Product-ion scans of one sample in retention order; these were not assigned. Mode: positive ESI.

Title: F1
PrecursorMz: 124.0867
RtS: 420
113.9557	9
124.0863	100

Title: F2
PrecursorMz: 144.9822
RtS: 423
103.9596	12
121.9382	8
121.9673	100
122.9683	5
128.0749	7
131.9628	14
144.9848	96

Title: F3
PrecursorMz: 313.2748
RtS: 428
75.0246	61
93.9217	25
121.0643	45
143.0609	72
257.2436	100
293.2831	71

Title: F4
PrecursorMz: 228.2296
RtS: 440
144.9513	6
228.2282	100

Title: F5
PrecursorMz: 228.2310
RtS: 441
181.0964	11
228.2318	100

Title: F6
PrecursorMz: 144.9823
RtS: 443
103.9560	15
118.0638	9
121.9646	100
131.9621	9
144.9793	96

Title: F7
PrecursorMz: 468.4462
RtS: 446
184.1666	12
216.9598	13
291.2442	11
311.2953	39
313.3053	13
328.2497	10
368.3402	27
369.3549	14
432.8914	16
468.4435	100

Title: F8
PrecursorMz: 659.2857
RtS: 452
96.0519	15
198.8419	10
268.8190	15
323.1918	11
543.0650	16
600.4039	19
615.8757	11
623.2959	13
656.3514	11
659.2936	100

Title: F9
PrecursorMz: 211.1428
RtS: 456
169.9378	17
183.1421	35
211.1401	100

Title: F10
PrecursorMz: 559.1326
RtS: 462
198.8619	10
292.2595	15
298.0948	10
357.0609	10
358.0631	10
373.0790	11
375.0990	11
389.1657	9
473.0207	10
559.1336	100

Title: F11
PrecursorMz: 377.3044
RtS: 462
280.8392	16
284.8068	13
377.3029	100

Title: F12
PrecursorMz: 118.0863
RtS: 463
118.0855	100
118.1711	3

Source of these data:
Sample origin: Staphylococcus epidermidis
Mass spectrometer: maXis
Setting: healthy human skin isolate
Medium: Tryptic Soy Broth
Extract: methanol
Material: bacterial culture supernatant extract
Study: Staphylococcus healthy skin isolates
MassIVE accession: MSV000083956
